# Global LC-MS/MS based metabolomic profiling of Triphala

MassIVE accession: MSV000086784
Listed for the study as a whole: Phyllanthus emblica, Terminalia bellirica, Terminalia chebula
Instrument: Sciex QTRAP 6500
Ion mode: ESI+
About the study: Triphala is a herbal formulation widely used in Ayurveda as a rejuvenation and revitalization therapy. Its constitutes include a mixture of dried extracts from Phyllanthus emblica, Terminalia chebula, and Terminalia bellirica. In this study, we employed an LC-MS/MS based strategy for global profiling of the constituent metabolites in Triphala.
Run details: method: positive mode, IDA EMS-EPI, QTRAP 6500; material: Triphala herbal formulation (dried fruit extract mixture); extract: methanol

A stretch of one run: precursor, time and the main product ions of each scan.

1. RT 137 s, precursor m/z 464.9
80.9 18
109.0 15
127.0 8
191.0 8
203.0 7
219.0 9
221.0 10
246.9 11
258.9 7
276.8 13
302.9 9
320.9 7
446.9 30
464.9 100

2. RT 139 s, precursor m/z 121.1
60.9 1
77.0 14
78.8 1
84.1 1
84.8 9
91.0 5
93.0 8
102.8 10
105.0 17
106.8 2
119.0 5
121.0 100

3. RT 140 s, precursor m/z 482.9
147.0 8
175.0 7
193.1 5
203.0 22
219.0 10
221.0 16
231.0 7
247.0 20
249.0 4
274.9 4
320.9 26
338.9 11
464.9 20
482.9 100

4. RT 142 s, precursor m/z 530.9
175.0 5
191.0 7
203.0 26
219.0 24
246.9 18
264.9 5
274.8 5
292.9 6
320.9 7
338.9 10
466.8 7
484.9 4
512.8 13
530.9 100

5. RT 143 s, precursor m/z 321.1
119.1 17
129.1 8
147.1 22
190.9 16
203.0 29
219.0 26
220.9 13
231.0 30
247.0 18
249.0 21
274.9 17
292.9 13
302.9 29
320.9 100

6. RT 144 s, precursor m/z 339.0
131.0 9
147.0 12
163.0 19
164.9 10
183.0 10
191.1 21
193.0 10
203.0 41
219.0 42
247.0 43
274.9 41
292.9 59
320.9 54
338.8 100

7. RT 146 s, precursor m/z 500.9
153.0 16
174.9 13
191.0 18
203.0 42
219.0 40
220.9 20
231.0 10
247.0 28
274.9 23
320.9 35
339.0 32
464.9 42
482.9 100
500.9 52

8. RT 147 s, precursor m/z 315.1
78.9 8
96.9 2
109.0 2
125.0 8
127.0 3
153.0 100
171.1 3
296.9 14
314.9 22

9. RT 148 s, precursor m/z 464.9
80.9 11
109.0 14
127.0 5
147.0 4
174.9 5
203.1 4
219.1 4
220.9 4
231.0 6
247.0 5
277.0 4
320.9 9
446.9 22
464.9 100

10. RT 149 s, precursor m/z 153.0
78.9 3
96.9 1
107.0 15
125.0 15
135.0 1
152.9 100

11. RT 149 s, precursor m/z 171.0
78.9 5
80.9 34
96.9 2
107.0 71
109.0 66
125.0 56
127.0 99
135.0 6
153.0 100
171.0 44

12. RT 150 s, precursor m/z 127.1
80.9 51
107.0 3
109.0 100
127.0 97

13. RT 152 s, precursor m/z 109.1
72.7 1
80.9 72
107.0 14
109.0 100

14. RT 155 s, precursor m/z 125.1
60.7 6
68.9 6
71.8 8
72.8 7
78.9 18
88.8 29
96.9 13
107.0 86
124.9 100

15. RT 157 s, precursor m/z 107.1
56.0 1
60.8 6
64.9 2
70.8 1
71.7 13
72.8 14
76.9 8
78.9 16
79.5 1
88.8 43
90.9 13
102.9 1
105.0 16
107.0 100

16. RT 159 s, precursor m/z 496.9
124.9 11
153.0 100
206.5 3
326.9 4
496.9 44

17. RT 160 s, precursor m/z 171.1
78.8 10
80.9 36
96.9 2
107.0 58
109.0 67
115.1 3
125.0 59
127.0 96
130.1 3
135.0 8
153.0 100
171.0 55

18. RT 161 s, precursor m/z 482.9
147.0 5
165.0 3
175.1 3
193.0 4
203.0 13
219.0 5
221.0 12
231.0 9
247.0 9
248.9 5
320.9 15
338.9 13
464.8 13
482.9 100

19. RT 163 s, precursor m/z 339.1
137.0 25
146.9 21
163.0 19
165.0 17
191.0 41
193.0 29
203.0 71
205.0 19
218.9 49
246.9 48
274.9 31
292.8 72
320.9 81
338.9 100

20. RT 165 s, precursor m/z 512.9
120.9 23
139.0 15
191.0 20
203.1 49
219.0 36
232.9 12
246.9 57
274.9 28
292.9 16
320.9 24
338.9 96
476.8 23
494.9 66
513.0 100

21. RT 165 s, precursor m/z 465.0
81.0 8
109.0 7
126.9 3
147.0 4
175.1 5
203.0 5
221.0 8
231.0 14
259.0 5
276.9 16
302.9 19
320.9 6
446.9 17
464.9 100

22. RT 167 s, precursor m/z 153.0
78.9 4
96.9 1
107.0 14
125.0 15
135.1 1
153.0 100

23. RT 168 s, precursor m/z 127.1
80.9 17
107.0 2
109.0 100
127.0 76

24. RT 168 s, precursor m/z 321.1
122.8 8
147.0 23
163.0 10
175.0 13
193.1 9
201.0 8
203.0 25
218.9 17
221.0 17
246.8 9
274.9 16
292.9 13
302.9 32
320.9 100

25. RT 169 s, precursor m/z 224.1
64.8 1
76.9 15
78.8 2
90.9 15
93.0 3
108.9 2
118.9 2
121.0 1
165.0 4
182.9 3
192.0 1
208.0 1
211.1 2
224.1 100

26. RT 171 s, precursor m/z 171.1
78.9 8
80.9 30
96.9 2
107.0 84
109.0 62
125.0 54
127.0 91
135.0 8
153.0 100
171.0 38

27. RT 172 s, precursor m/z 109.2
80.9 100
106.9 19
109.0 95

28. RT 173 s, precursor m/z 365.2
112.9 4
122.9 4
153.0 11
157.0 6
195.0 4
213.0 10
231.0 10
258.9 7
274.8 6
276.9 28
302.8 12
320.9 20
346.9 53
364.9 100

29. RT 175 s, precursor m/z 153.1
68.9 1
78.9 4
97.0 1
107.0 16
125.0 15
135.0 1
153.0 100

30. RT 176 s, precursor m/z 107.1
64.9 1
70.8 1
71.8 4
72.7 6
76.9 2
78.9 16
88.8 13
90.8 5
104.9 5
106.9 100

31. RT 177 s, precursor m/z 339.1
163.1 18
165.0 22
175.0 10
179.1 11
191.0 46
193.0 14
203.1 76
219.0 88
220.9 19
246.9 49
274.9 63
292.9 54
320.9 74
338.9 100

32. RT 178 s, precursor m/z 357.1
137.0 9
163.1 11
165.0 7
191.1 22
193.0 9
203.0 24
219.0 26
221.0 12
247.0 27
274.9 13
292.9 38
320.9 35
338.9 100
356.9 75

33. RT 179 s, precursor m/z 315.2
68.9 3
78.8 4
80.9 3
107.0 3
109.0 2
125.0 8
127.1 3
153.0 100
171.0 4
296.9 47
314.9 17

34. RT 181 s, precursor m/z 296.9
69.0 3
78.9 9
80.9 13
96.8 2
107.0 5
108.9 5
125.0 9
127.0 4
153.0 88
171.0 4
249.0 2
278.9 3
280.9 5
296.9 100

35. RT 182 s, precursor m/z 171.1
78.9 8
80.9 28
96.9 2
106.9 66
109.0 55
125.0 51
127.0 90
135.0 6
153.0 100
171.0 43

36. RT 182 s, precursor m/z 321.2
145.0 7
153.0 7
172.9 6
182.9 4
201.0 20
202.9 12
231.0 9
247.0 15
248.8 6
257.0 10
275.0 26
284.9 11
302.9 27
320.9 100

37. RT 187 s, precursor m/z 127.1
80.9 31
106.9 7
109.0 100
127.0 84

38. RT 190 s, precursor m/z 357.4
137.0 11
152.9 10
163.1 11
165.0 15
191.0 23
193.0 8
203.0 43
219.0 42
220.9 14
246.9 46
274.9 34
292.8 21
320.9 65
338.9 100

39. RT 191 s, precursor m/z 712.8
153.0 16
194.9 5
236.9 12
294.9 5
328.8 8
336.7 4
346.8 11
382.9 7
492.7 13
534.9 4
538.9 6
552.9 5
580.9 11
712.8 100

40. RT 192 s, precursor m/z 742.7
153.0 14
206.8 4
223.8 6
358.8 32
399.0 5
431.1 6
483.6 5
550.8 3
567.0 4
568.7 8
650.7 4
657.4 2
724.7 7
742.7 100

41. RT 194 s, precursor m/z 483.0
127.0 4
147.1 4
193.0 8
203.0 14
219.0 5
221.0 15
231.0 8
247.0 9
292.9 5
320.9 21
338.8 6
446.9 4
464.9 19
482.9 100

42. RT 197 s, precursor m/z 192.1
76.9 10
78.8 3
88.9 6
89.9 2
102.9 5
105.0 26
118.0 1
133.0 5
192.1 100

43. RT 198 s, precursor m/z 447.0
106.1 5
107.9 5
109.0 5
125.0 10
132.0 5
134.0 8
136.1 11
153.0 18
178.0 5
179.0 9
392.9 31
411.0 98
428.9 33
446.9 100

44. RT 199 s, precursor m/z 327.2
125.0 3
135.0 2
151.9 6
153.0 15
163.0 2
206.9 5
234.9 3
250.9 3
254.8 2
266.9 12
290.3 3
291.0 4
308.7 10
327.0 100

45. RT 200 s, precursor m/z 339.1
136.9 20
147.0 10
163.0 18
191.0 26
193.1 18
203.0 28
219.0 34
221.0 9
246.9 33
275.0 36
292.8 40
302.8 9
320.9 49
338.9 100

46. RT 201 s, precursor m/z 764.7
500.9 5
512.8 2
528.9 4
540.7 3
556.7 5
558.8 3
584.8 2
602.7 90
620.7 15
692.6 5
710.7 7
728.7 9
746.7 9
764.7 100

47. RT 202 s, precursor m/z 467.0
78.8 3
125.0 10
152.9 100
178.9 2
191.0 2
237.1 3
261.0 2
297.0 15
448.8 9
466.9 31

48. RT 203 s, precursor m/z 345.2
78.8 6
80.7 2
106.9 4
125.0 11
153.0 100
326.8 8
344.9 73

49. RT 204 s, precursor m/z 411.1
76.8 3
96.9 3
106.9 3
125.0 7
136.1 4
153.0 16
153.9 3
178.0 3
179.0 4
201.1 4
223.0 8
241.0 6
392.9 33
411.0 100

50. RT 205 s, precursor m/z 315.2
68.8 2
78.9 4
81.0 6
96.9 5
99.0 5
106.9 3
108.9 3
124.9 11
127.0 12
153.0 100
171.0 4
296.9 19
314.9 29

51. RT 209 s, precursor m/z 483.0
127.0 14
175.0 16
193.0 10
203.0 29
219.0 11
221.0 20
230.9 11
247.0 13
274.9 10
292.9 10
320.9 19
338.8 12
464.9 19
482.9 100

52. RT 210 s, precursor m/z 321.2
147.0 23
163.0 15
191.0 37
193.1 20
203.0 56
205.0 18
219.0 29
231.0 17
247.0 50
248.9 18
274.9 65
292.9 27
302.8 14
320.9 100

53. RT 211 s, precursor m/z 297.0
78.8 7
80.9 6
124.9 6
153.0 63
165.0 6
181.0 7
190.9 4
205.0 5
208.9 4
248.9 5
261.0 4
279.0 7
280.9 16
296.9 100

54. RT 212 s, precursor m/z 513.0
121.0 7
165.0 7
190.9 10
193.0 7
203.0 31
219.0 34
246.9 46
274.9 15
292.9 11
320.9 24
338.9 54
356.9 34
476.9 15
512.9 100

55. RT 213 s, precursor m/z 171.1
69.8 5
78.9 7
80.9 20
84.0 12
106.9 38
109.0 34
111.1 12
115.0 8
125.0 45
127.0 72
129.1 53
135.0 6
153.0 76
171.1 100

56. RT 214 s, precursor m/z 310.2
102.9 5
105.0 2
112.0 2
115.1 3
117.0 4
120.1 12
130.1 8
132.0 11
144.0 2
166.1 7
178.1 2
264.1 8
292.0 21
309.8 100

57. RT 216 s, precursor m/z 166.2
76.9 19
90.9 5
92.9 2
102.9 20
107.0 2
120.0 100
166.1 12

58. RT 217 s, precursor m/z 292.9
76.9 5
91.0 5
107.2 5
121.0 8
144.7 5
147.1 8
163.0 18
190.9 22
203.0 23
219.0 31
247.0 56
249.0 12
274.9 28
292.9 100

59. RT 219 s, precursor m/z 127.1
80.9 24
108.9 100
127.0 11

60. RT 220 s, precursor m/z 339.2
135.0 12
137.0 17
163.0 18
165.0 11
191.0 52
193.0 14
203.0 41
219.0 69
233.0 22
247.0 69
274.9 65
292.9 47
320.9 66
338.9 100

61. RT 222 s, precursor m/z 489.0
78.9 3
96.9 2
109.0 2
122.8 2
125.0 10
153.0 98
296.9 2
326.9 4
452.8 5
470.8 10
488.9 100

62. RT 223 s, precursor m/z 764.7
456.9 2
472.9 5
474.8 3
500.9 6
503.0 3
512.8 9
528.9 6
556.8 9
558.8 7
584.7 3
602.7 74
620.7 15
746.7 4
764.7 100

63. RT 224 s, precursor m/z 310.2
90.9 3
102.9 3
105.0 3
117.0 4
120.1 12
130.1 14
132.0 12
166.1 6
244.0 3
246.0 3
264.0 12
282.0 3
292.0 37
309.8 100

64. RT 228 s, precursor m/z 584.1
125.0 10
129.0 3
153.0 67
153.9 5
162.9 2
190.9 12
280.8 4
340.8 3
358.9 8
395.9 3
396.8 23
450.8 5
548.7 3
583.9 100

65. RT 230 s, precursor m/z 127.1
72.7 2
80.9 23
98.9 7
106.8 3
109.0 75
127.0 100

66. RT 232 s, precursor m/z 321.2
117.0 6
175.2 5
201.0 5
203.0 7
219.0 6
221.0 7
231.0 15
247.0 6
257.0 15
274.9 22
277.0 11
284.9 6
302.9 35
320.9 100

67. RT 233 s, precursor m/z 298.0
69.9 19
78.9 2
108.8 2
116.0 18
137.0 34
153.0 2
165.1 16
183.0 12
252.0 2
261.9 1
281.5 2
297.9 100

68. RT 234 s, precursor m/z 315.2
78.9 5
80.9 3
84.7 3
106.9 4
108.9 5
125.0 8
127.0 9
153.0 100
171.0 3
279.0 2
296.9 14
315.0 34

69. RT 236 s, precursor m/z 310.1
76.9 3
90.9 4
102.9 6
111.9 3
115.0 5
117.0 5
120.1 21
128.0 3
130.0 8
132.1 8
166.1 7
264.0 13
292.0 38
309.8 100

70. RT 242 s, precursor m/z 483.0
147.0 8
191.0 8
203.0 25
218.9 9
221.0 19
231.0 10
247.0 18
248.9 7
274.9 8
320.9 14
339.0 7
446.9 16
464.9 34
482.9 100

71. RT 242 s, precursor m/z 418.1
106.9 2
109.8 2
125.0 3
153.0 23
182.2 5
198.0 3
209.1 3
230.2 2
247.9 3
266.0 4
292.3 3
382.0 19
400.0 19
417.9 100

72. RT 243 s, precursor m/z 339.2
147.0 4
163.0 8
191.0 18
193.0 19
203.0 17
205.1 5
219.0 26
230.9 6
247.0 27
249.1 6
274.9 24
292.9 25
320.9 35
338.9 100

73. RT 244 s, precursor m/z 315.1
78.8 7
106.9 2
109.0 5
125.0 7
127.1 7
145.0 5
153.0 100
171.0 17
296.9 3
314.9 33

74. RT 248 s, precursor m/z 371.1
147.1 14
163.0 13
165.0 15
191.0 18
203.0 36
219.0 50
247.0 44
274.9 33
292.9 33
320.9 69
338.9 100
352.9 72
354.9 17
370.9 70

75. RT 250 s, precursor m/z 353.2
147.0 12
159.0 12
163.0 10
175.2 9
191.0 33
203.0 45
219.0 56
223.0 9
247.0 50
274.8 33
292.9 19
302.9 12
320.9 60
352.9 100

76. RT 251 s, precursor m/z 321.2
147.1 17
175.1 12
179.1 13
191.0 20
203.1 47
219.1 25
220.9 18
247.0 41
249.0 12
256.9 12
274.9 38
292.9 29
302.9 35
320.9 100

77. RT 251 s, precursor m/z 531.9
124.9 10
153.0 100
304.8 12
350.2 3
440.0 2
496.9 14
531.9 35

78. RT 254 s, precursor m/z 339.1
114.9 14
147.0 18
165.0 16
174.5 22
176.9 11
190.9 26
193.0 11
203.0 22
218.9 42
246.9 34
274.9 31
292.8 54
320.8 61
338.9 100

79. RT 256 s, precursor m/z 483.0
147.0 7
175.1 9
191.1 5
192.9 6
203.0 18
219.0 8
220.9 16
231.0 5
247.0 8
274.9 5
320.9 17
339.0 6
464.9 18
482.9 100

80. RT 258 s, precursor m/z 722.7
456.8 4
472.8 6
500.9 11
512.6 13
528.8 7
541.5 3
556.8 5
558.8 7
575.0 6
584.8 4
602.7 68
620.8 13
686.7 13
722.7 100

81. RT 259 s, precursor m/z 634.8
125.0 4
127.0 3
153.0 49
153.6 3
203.0 8
221.0 10
230.9 5
246.9 3
259.0 9
276.9 16
320.8 4
464.9 4
616.8 12
634.8 100

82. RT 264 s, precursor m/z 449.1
80.9 3
125.0 2
153.0 16
202.9 2
219.2 2
233.0 3
252.0 2
256.0 2
261.1 4
384.9 4
410.7 2
412.9 10
430.9 17
448.9 100

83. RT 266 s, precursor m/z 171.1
78.9 10
80.9 40
96.9 2
107.0 57
109.0 65
125.0 47
125.8 3
127.0 84
135.0 10
153.0 100
171.0 42

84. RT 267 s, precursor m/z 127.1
80.8 24
98.9 5
109.0 81
127.0 100

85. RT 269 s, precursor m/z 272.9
115.0 33
125.0 10
127.1 9
143.0 8
145.0 5
171.1 20
182.9 3
189.1 4
217.1 11
227.0 4
229.0 4
244.9 5
254.9 22
273.0 100

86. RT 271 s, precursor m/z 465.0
201.1 9
221.0 4
229.0 5
246.9 6
256.9 5
259.0 5
276.9 17
284.9 9
302.9 46
314.8 5
320.8 7
382.8 9
446.8 12
464.9 100

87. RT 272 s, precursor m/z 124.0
55.6 12
68.0 2
68.7 2
71.7 6
73.8 14
79.0 6
80.0 4
87.8 2
94.0 1
95.8 1
96.9 4
105.9 18
109.1 2
124.0 100

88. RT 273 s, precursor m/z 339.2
135.0 14
147.0 14
153.0 14
165.0 12
191.0 36
193.0 16
203.0 25
219.0 50
233.0 16
247.0 40
274.9 21
292.9 33
320.9 63
338.9 100

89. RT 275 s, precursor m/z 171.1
78.8 7
80.9 39
96.9 3
107.0 48
108.9 72
114.9 7
125.0 49
127.0 95
135.0 9
153.0 100
171.0 64

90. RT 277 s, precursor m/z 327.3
78.9 5
94.9 4
106.9 6
121.0 2
125.0 10
139.0 4
153.0 100
153.8 3
171.0 2
308.8 5

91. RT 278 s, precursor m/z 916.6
124.9 1
153.0 12
474.8 1
484.8 1
512.9 1
529.1 1
540.9 1
556.7 2
558.7 2
602.8 24
620.7 4
698.6 2
772.8 1
916.6 100
